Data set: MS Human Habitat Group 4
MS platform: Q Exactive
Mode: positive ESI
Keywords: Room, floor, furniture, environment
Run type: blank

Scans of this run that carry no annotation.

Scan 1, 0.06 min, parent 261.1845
128.990:3 149.025:5 171.949:3 205.125:11 248.247:3 261.185:100

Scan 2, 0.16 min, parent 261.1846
103.032:3 149.025:12 198.888:3 205.124:5 238.051:3 261.185:100

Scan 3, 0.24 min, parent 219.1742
105.071:3 111.082:2 119.087:2 121.067:2 137.098:4 161.098:8 165.056:3 165.092:3 175.150:3 193.162:10 203.146:15 204.150:2 205.162:24 219.178:100

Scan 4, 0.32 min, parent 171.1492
83.087:17 89.073:61 97.103:6 107.087:2 139.041:3 171.152:100

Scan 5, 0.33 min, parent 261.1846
116.054:6 143.103:3 149.025:7 205.125:14 261.185:100

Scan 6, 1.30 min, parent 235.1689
90.977:23 99.988:12 117.999:10 118.088:12 169.933:18 177.056:4 179.106:19 183.915:13 185.930:5 201.923:17 203.941:13 213.922:100 231.933:18 235.169:73

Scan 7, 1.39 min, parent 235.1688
90.977:28 99.988:12 117.998:16 118.088:11 169.933:17 172.954:5 179.107:20 183.915:16 193.933:9 201.926:10 203.938:19 213.923:100 231.934:17 235.169:76

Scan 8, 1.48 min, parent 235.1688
90.977:33 99.989:12 117.999:17 118.088:16 169.935:27 177.057:13 179.109:16 183.912:29 193.931:11 201.922:20 203.939:19 213.923:100 231.936:17 235.169:80

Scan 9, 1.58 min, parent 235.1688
90.977:26 99.988:15 117.999:15 118.088:15 169.932:19 177.057:16 179.109:15 183.915:14 201.923:19 203.941:11 213.923:100 219.936:9 231.937:12 235.169:84

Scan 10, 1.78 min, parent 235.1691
90.977:26 99.988:21 117.999:13 118.088:20 169.933:27 177.057:8 179.109:18 183.915:18 201.923:24 203.941:17 206.980:5 213.926:98 231.936:21 235.169:100

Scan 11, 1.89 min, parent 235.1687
90.977:28 99.988:23 117.999:16 118.088:18 169.935:18 177.056:7 179.109:20 183.914:20 201.925:12 203.940:12 213.922:100 219.936:5 231.936:16 235.169:96

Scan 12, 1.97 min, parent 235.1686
90.977:27 99.987:23 117.999:19 118.086:24 169.935:23 177.057:16 179.109:21 183.915:16 201.923:25 203.941:14 206.981:7 213.922:100 231.937:19 235.169:85

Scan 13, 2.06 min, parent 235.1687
90.977:22 99.988:21 117.999:21 118.088:18 169.933:26 179.109:18 183.914:12 188.970:10 201.925:17 203.941:15 206.982:12 213.922:100 231.937:13 235.169:85

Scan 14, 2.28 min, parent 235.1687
90.977:31 99.988:25 117.999:25 118.088:20 169.935:20 177.056:13 179.109:17 183.915:16 201.926:18 203.941:19 206.980:10 213.923:96 231.936:17 235.169:100

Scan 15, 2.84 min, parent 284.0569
89.061:8 133.087:6 187.008:8 243.035:11 261.042:100 262.049:13

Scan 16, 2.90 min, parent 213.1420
83.023:5 84.961:14 88.077:16 95.087:13 97.066:4 100.113:15 129.049:9 145.043:31 149.942:7 176.940:12 195.133:12 197.113:5 204.936:7 213.145:100

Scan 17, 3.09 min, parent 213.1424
79.056:3 81.071:10 88.077:12 91.056:13 93.071:4 95.087:13 100.114:12 129.050:11 145.043:20 149.942:12 176.939:4 195.136:14 198.053:4 213.142:100

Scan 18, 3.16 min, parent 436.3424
149.025:100 150.028:10 167.036:23 296.885:6

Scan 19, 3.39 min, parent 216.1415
80.949:4 83.087:4 92.054:14 95.087:3 97.103:4 125.097:3 135.119:11 153.129:2 157.028:22 163.150:4 176.150:10 194.945:26 212.955:3 216.145:100

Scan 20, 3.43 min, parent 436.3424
149.025:100 150.028:11 167.036:14 303.263:7 304.262:7

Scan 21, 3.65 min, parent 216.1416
80.949:4 81.071:2 92.054:10 93.071:3 95.087:2 97.066:2 109.102:2 135.117:15 153.129:7 157.028:18 176.147:11 194.946:11 212.954:2 216.141:100

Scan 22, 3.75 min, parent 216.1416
80.949:4 81.071:2 92.053:14 125.154:2 135.118:3 151.939:3 155.073:2 157.026:19 158.031:2 176.149:9 194.947:9 216.141:100

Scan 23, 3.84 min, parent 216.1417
80.949:3 81.071:2 90.978:3 92.054:11 95.087:4 147.149:2 155.072:3 157.028:18 158.031:2 173.083:2 176.146:14 176.975:2 194.945:6 216.141:100

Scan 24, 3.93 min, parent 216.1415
80.949:7 81.071:2 83.087:2 85.066:3 92.053:14 95.087:3 157.028:17 176.149:10 194.946:4 198.868:2 216.141:100

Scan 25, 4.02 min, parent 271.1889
81.071:5 84.961:12 90.056:5 174.903:4 192.914:17 195.139:21 210.924:6 220.909:4 228.200:13 238.918:5 248.904:14 255.164:14 266.915:12 271.188:100

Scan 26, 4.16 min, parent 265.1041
213.234:4 219.093:7 265.104:100

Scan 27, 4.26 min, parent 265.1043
81.071:3 128.955:5 219.095:4 220.910:6 225.043:3 265.104:100

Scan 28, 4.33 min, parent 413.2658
90.978:6 91.925:7 131.932:6 140.035:5 140.068:100 198.064:5 301.146:20 333.401:7 349.888:5 387.746:6 413.265:80

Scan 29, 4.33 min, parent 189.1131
105.963:49 107.061:44 116.968:27 139.982:48 148.089:50 149.024:31 149.955:17 165.985:7 166.983:19 167.056:29 167.965:17 167.979:100 169.037:6 189.116:75

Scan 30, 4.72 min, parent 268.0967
81.071:6 83.086:4 90.978:5 95.086:8 97.103:5 107.086:4 109.102:5 121.102:7 133.102:4 135.118:7 191.181:7 195.124:6 212.109:8 268.097:100

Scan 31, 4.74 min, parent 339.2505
147.018:4 174.100:4 316.937:5 339.250:100

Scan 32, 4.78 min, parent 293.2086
85.030:18 90.977:100 123.118:5 158.966:34 193.124:7 203.110:5 213.116:8 221.121:32 239.131:5 249.081:8 272.094:35 275.206:5 277.186:6 293.208:76

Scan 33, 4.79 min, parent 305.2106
90.977:72 95.087:9 109.102:10 123.082:7 135.118:7 256.266:12 257.270:10 259.206:41 260.213:7 261.188:7 269.194:12 287.176:11 287.205:43 305.210:100

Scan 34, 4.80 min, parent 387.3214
81.071:8 89.061:7 115.088:100 116.072:7 132.882:5 144.826:5 223.065:5 337.229:5 369.317:12

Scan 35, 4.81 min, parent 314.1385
149.061:14 268.070:6 268.096:100 269.105:19 286.107:41 287.115:10

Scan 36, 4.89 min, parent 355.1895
90.977:54 103.077:8 164.085:21 213.144:27 220.935:40 281.121:22 285.116:9 299.128:48 300.137:10 308.900:94 309.905:29 326.915:9 331.919:8 355.189:100

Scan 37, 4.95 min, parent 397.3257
379.269:7 379.314:100 380.316:37 381.321:6 397.325:42

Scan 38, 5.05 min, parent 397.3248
128.054:6 357.154:8 379.314:100 380.317:28 397.325:28

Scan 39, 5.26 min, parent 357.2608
81.071:17 91.056:49 95.087:29 107.087:13 109.102:13 149.025:34 149.134:11 289.219:18 311.200:19 313.212:69 315.196:32 316.197:28 317.207:100 318.215:17

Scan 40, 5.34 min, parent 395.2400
89.061:3 303.229:12 304.236:3 336.176:2 349.194:3 349.234:49 350.238:13 355.185:7 379.314:30 395.240:100

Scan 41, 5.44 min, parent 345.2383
81.071:3 90.978:3 95.017:2 95.087:3 97.102:1 109.103:2 174.128:6 299.196:8 300.205:3 301.187:1 301.220:4 305.156:1 331.223:1 345.238:100

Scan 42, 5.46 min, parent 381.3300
80.948:9 82.946:5 121.103:2 129.048:14 131.029:3 145.045:17 315.197:2 335.261:2 336.901:3 345.243:4 347.293:2 363.325:7 365.305:4 381.329:100

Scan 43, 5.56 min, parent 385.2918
81.071:41 90.978:17 92.053:65 95.087:47 97.102:42 109.103:37 120.967:18 123.118:17 233.094:16 309.282:17 338.346:17 343.228:39 344.231:53 345.240:100

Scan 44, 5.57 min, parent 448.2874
89.061:27 129.018:45 133.087:16 157.015:19 185.081:39 194.118:100 201.130:82 273.153:20 285.242:33 301.148:10 319.153:43 375.217:47 384.333:17 413.296:28

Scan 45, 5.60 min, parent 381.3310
85.077:3 89.060:7 95.087:3 97.103:3 129.048:12 145.043:18 195.125:3 308.905:3 336.896:5 341.251:3 363.319:8 364.324:3 365.308:3 381.329:100

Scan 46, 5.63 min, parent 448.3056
145.065:30 201.127:100 202.131:17 257.190:16 273.148:18 283.133:8 301.143:19 302.148:5 319.154:58 320.157:13 329.211:10 357.205:5 375.216:66 376.219:22

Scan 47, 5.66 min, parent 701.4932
90.977:47 327.227:94 328.230:20 351.250:4 373.232:100 374.235:23

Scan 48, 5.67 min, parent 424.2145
89.061:5 95.087:4 243.072:4 333.151:9 335.166:39 336.169:9 337.182:100 338.185:27 339.192:5 353.177:9 355.193:96 356.195:30 365.194:7 378.216:5

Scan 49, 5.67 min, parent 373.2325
90.977:61 327.227:100 328.230:25 329.244:5 373.233:24

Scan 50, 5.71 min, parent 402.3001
129.018:15 133.065:57 134.068:6 141.091:22 157.013:6 171.138:4 185.081:8 189.127:29 245.190:7 255.137:5 273.148:100 274.152:21 329.211:60 330.214:17

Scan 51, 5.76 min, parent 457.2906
81.071:13 85.077:17 85.103:11 93.071:12 95.087:25 103.088:13 109.102:17 123.118:14 171.007:14 189.017:13 207.140:12 315.162:100 316.165:40 331.155:13

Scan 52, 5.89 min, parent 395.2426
85.077:3 89.061:3 95.087:6 109.102:3 110.072:5 123.118:3 173.012:3 229.162:3 303.234:9 349.195:5 349.234:38 350.244:8 379.269:5 395.240:100

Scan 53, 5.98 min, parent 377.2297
89.061:10 95.087:4 100.077:10 109.102:5 149.025:5 156.138:100 157.144:12 185.082:5

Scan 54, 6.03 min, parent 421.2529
89.061:9 156.140:7 335.166:22 336.177:7 337.182:24 339.198:15 353.184:7 355.193:22 357.208:100 358.211:31 359.216:10 375.217:49 376.220:11 377.228:9

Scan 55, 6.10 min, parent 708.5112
327.077:10 383.140:29 384.144:10 439.203:60 440.207:21 495.266:100 496.269:41 497.272:7 551.328:45 552.331:24 607.391:51 608.394:29 663.453:45 664.456:27

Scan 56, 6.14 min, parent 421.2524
89.061:6 147.119:5 174.992:5 335.172:15 337.187:13 339.202:13 353.182:7 355.194:27 357.208:100 358.211:26 359.215:15 375.217:42 376.228:12 377.226:13

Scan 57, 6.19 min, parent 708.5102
327.078:9 383.140:27 384.144:8 439.203:53 440.206:21 495.266:100 496.269:48 497.272:8 551.328:50 552.332:27 607.391:48 608.394:32 663.453:45 664.456:32

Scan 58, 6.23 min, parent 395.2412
81.071:3 83.087:4 85.066:2 85.078:3 95.087:4 97.103:3 110.072:4 111.082:3 112.089:3 242.724:2 303.235:13 349.235:33 350.243:11 395.240:100

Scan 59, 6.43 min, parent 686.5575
81.071:12 83.087:12 85.102:10 95.086:20 97.103:9 109.103:11 185.084:14 341.268:100 342.272:28 367.284:52 368.288:14 441.331:10 523.470:15 524.485:8

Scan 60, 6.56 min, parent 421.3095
309.184:5 310.193:1 365.247:18 366.250:5 421.310:100

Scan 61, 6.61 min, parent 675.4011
98.985:23 146.933:16 226.900:100 228.900:5

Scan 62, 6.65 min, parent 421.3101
83.087:2 85.077:6 85.102:2 89.061:3 97.103:3 110.072:2 195.126:2 309.190:2 335.170:2 344.246:2 357.213:3 365.246:18 366.254:4 421.309:100

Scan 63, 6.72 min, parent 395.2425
85.077:4 87.092:3 97.103:3 109.103:4 110.073:3 193.125:3 208.825:3 287.204:5 303.233:3 349.234:33 350.243:5 395.241:100

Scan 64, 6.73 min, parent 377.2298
100.077:16 156.138:100 157.144:11

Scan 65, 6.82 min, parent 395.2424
97.102:4 110.072:6 189.007:4 287.204:5 303.233:13 349.195:7 349.234:41 350.243:8 395.240:100

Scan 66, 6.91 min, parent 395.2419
85.066:5 91.923:3 97.103:3 109.103:3 110.072:5 112.088:5 173.011:7 189.008:5 264.772:3 331.181:6 349.196:6 349.234:34 350.244:5 395.240:100

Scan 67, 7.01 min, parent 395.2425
85.077:4 110.073:9 112.088:4 173.012:4 174.992:9 177.008:3 303.235:12 331.184:10 333.176:5 349.195:9 349.234:37 350.198:3 350.243:10 395.241:100

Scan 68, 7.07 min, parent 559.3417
95.051:6 112.088:6 127.023:7 128.925:8 149.098:6 204.954:12 222.965:80 223.967:9 278.999:6 279.027:100 280.030:15 281.024:8 283.269:5 335.090:15

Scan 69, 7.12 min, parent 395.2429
85.066:3 85.077:5 95.087:4 173.012:3 174.992:4 189.008:6 303.235:11 313.169:4 331.182:5 333.179:3 349.194:11 349.241:39 350.243:5 395.241:100

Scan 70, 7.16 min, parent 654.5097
177.130:10 191.110:11 233.190:36 295.170:17 349.215:12 395.229:10 405.300:13 433.280:9 563.411:18 581.433:10 619.471:100 620.476:55 621.490:10 637.484:13

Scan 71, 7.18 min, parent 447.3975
82.990:100 85.077:5 85.102:87 95.087:6 110.073:23 112.088:6 126.105:5 145.067:6 201.130:16 273.151:6 319.159:7 359.117:6 375.222:9 376.225:5

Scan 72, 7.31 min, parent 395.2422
85.077:2 110.073:6 174.992:3 177.008:2 189.008:3 303.233:10 331.184:12 333.179:2 349.195:7 349.241:33 350.205:2 350.244:9 373.192:2 395.240:100

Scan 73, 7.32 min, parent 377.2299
100.077:11 151.098:4 156.140:100 157.144:11

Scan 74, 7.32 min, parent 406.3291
81.020:8 85.077:7 89.061:9 110.072:6 250.180:8 304.151:6 360.324:70 361.333:19 406.329:100

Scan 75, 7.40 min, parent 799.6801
81.071:10 83.086:3 85.893:3 95.087:6 109.103:5 123.118:3 128.856:3 218.828:3 329.215:3 535.484:4 623.385:4 672.078:3 693.971:3 799.678:100

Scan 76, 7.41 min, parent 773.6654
81.071:8 85.103:4 88.877:4 95.087:9 112.088:9 200.200:4 523.479:5 545.456:5 773.661:100

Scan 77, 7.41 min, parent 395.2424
90.978:9 110.072:2 158.965:7 173.013:3 174.992:3 189.008:3 206.120:7 303.234:9 331.182:9 349.193:8 349.234:45 350.243:11 379.317:3 395.240:100

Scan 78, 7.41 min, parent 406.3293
81.020:6 85.077:6 89.061:6 94.028:4 111.093:4 221.179:3 250.182:12 267.878:3 360.323:75 361.333:16 406.329:100

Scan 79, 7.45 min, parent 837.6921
77.919:2 79.056:3 81.071:7 83.087:4 95.087:14 121.102:5 135.118:5 159.818:3 259.897:4 268.958:3 456.992:4 583.477:4 584.485:4 837.691:100

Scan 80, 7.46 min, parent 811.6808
81.071:6 83.087:6 85.102:3 95.087:14 97.102:3 109.102:6 135.118:5 162.182:3 240.289:3 535.481:4 537.493:5 557.461:6 713.876:4 811.677:100

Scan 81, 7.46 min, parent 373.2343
87.080:5 90.977:64 91.058:5 110.073:8 327.227:100 328.236:24 330.211:5 373.239:39

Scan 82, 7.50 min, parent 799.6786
81.071:6 83.087:3 89.061:2 92.111:2 95.086:13 97.102:3 109.103:3 121.103:2 123.118:2 535.477:3 538.081:2 557.457:3 799.677:100

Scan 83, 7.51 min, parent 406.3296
81.020:18 85.077:5 90.919:3 107.968:4 110.072:4 133.087:4 250.178:11 360.323:76 361.326:28 406.329:100

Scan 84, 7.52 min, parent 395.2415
90.978:22 107.968:5 110.072:3 112.088:3 158.966:17 206.104:3 206.121:16 254.210:3 269.189:3 303.236:12 349.233:29 350.242:5 379.317:4 395.241:100

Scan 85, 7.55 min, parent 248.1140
81.071:9 95.062:14 110.072:15 112.089:13 124.089:38 137.082:54 148.089:10 157.008:13 161.082:100 165.079:10 179.093:90 202.112:12 207.091:13 220.123:34

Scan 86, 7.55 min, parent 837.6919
81.071:5 95.087:5 97.102:4 109.102:4 111.082:4 117.092:3 121.102:3 163.148:3 226.953:3 364.802:3 387.245:3 459.115:3 583.474:4 837.694:100

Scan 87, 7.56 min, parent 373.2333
80.949:4 90.977:74 97.102:4 110.072:4 157.008:4 327.227:100 328.231:34 373.237:24

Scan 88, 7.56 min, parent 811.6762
81.071:14 83.087:5 95.087:14 97.102:5 103.111:4 109.102:7 115.137:3 119.051:4 121.102:13 123.118:4 537.490:4 557.458:6 742.539:3 811.678:100

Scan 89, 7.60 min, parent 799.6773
75.035:2 81.071:9 83.087:3 95.087:13 97.102:3 109.102:7 121.103:2 502.548:3 545.462:3 557.462:4 558.469:3 651.954:3 799.677:100

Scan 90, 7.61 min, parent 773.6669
81.071:10 95.087:10 97.103:3 109.103:4 111.093:3 112.088:16 235.247:3 472.511:3 495.447:3 523.484:4 531.450:3 773.662:100

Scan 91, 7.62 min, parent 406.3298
81.020:13 85.077:3 112.088:5 135.005:5 137.110:4 178.122:6 193.927:4 250.180:13 360.323:78 361.333:15 406.329:100
